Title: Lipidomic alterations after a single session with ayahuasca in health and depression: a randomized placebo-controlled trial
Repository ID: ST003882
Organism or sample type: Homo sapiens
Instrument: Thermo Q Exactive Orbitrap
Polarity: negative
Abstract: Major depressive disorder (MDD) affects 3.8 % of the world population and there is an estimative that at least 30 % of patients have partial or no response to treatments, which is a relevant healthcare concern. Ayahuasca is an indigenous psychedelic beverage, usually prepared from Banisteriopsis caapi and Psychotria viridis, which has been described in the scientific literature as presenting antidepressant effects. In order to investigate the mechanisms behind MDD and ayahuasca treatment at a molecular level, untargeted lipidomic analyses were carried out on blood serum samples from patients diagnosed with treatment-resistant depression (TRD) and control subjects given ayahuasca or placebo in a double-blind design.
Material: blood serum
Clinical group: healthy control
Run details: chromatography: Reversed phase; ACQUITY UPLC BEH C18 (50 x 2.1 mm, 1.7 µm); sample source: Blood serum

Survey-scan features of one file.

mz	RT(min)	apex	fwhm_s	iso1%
443.9827	13.63	9.3e4	6	-
449.0974	13.64	1.7e5	7	-
303.1446	13.64	1.0e5	4	-
136.8629	13.65	2.9e5	10	-
389.0762	13.65	2.0e5	14	-
357.1551	13.65	1.5e5	6	-
541.0029	13.65	1.3e5	4	-
188.0104	13.66	1.9e5	5	-
172.1060	13.66	1.6e5	4	-
467.2869	13.66	1.3e5	4	-
390.3121	13.66	1.1e5	9	-
359.0838	13.66	1.1e5	10	-
468.3072	13.66	9.1e4	4	-
168.0301	13.66	8.3e4	3	-
141.0111	13.68	3.2e5	10	-
125.8998	13.68	2.5e5	4	-
127.9964	13.68	1.0e5	8	-
197.1183	13.68	9.4e4	14	-
269.1762	13.68	7.6e4	19	-
276.9586	13.68	7.5e4	6	-
211.0976	13.69	1.3e5	10	-
141.0090	13.69	1.2e5	7	-
141.0557	13.69	1.1e5	4	-
428.9147	13.69	9.7e4	6	-
247.0135	13.70	3.0e5	8	-
636.9755	13.70	9.5e4	5	-
225.1494	13.70	8.5e4	12	-
125.9002	13.71	2.9e5	9	-
227.1652	13.71	2.4e5	7	-
438.9673	13.71	1.2e5	5	-
340.2031	13.71	8.6e4	4	-
285.1343	13.71	8.2e4	4	-
171.0274	13.73	1.6e5	6	-
141.0248	13.73	1.4e5	9	-
217.0242	13.73	1.0e5	5	-
174.0019	13.74	2.7e5	8	-
425.0534	13.74	8.0e4	8	-
213.0153	13.74	8.0e4	5	-
159.9753	13.74	8.0e4	5	-
352.9173	13.75	3.9e5	5	-
440.9371	13.75	1.7e5	5	-
516.9225	13.75	1.6e5	4	-
674.9148	13.75	9.1e4	5	-
283.2280	13.75	8.2e4	12	-
146.9828	13.75	8.0e4	6	-
361.1865	13.75	7.5e4	9	-
358.9343	13.76	3.3e5	5	-
434.9197	13.76	2.3e5	6	-
216.9858	13.76	1.1e5	6	-
375.2022	13.76	9.7e4	13	-
178.9630	13.78	2.9e5	6	-
178.9505	13.78	1.2e5	5	-
369.3007	13.78	9.5e4	9	-
260.9536	13.78	9.3e4	3	-
111.0200	13.78	7.6e4	9	-
111.0450	13.78	6.6e4	4	-
117.0193	13.79	2.9e5	7	-
148.9700	13.79	2.2e5	12	-
282.9480	13.79	1.6e5	6	-
216.9191	13.79	1.6e5	8	-
216.9093	13.79	1.2e5	4	-
292.9051	13.79	1.0e5	4	-
140.9726	13.79	9.6e4	13	-
223.7982	13.80	1.9e5	7	-
260.8732	13.80	9.3e4	4	-
225.7957	13.80	8.5e4	6	-
212.8344	13.80	7.4e4	6	-
147.9629	13.81	1.7e5	7	-
313.2386	13.81	9.9e4	8	-
165.0556	13.81	7.3e4	8	-
100.9336	13.83	7.7e4	7	-
371.2072	13.83	7.1e4	7	-
275.1138	13.84	7.4e4	5	-
347.0653	13.84	6.4e4	9	-
167.8775	13.85	7.9e4	7	-
277.1291	13.85	7.1e4	7	-
241.0387	13.88	8.4e4	10	-
275.1502	13.88	6.6e4	9	-
323.0208	13.90	6.4e4	6	-
341.2696	13.93	7.6e4	9	-
221.0667	13.93	6.5e4	10	-
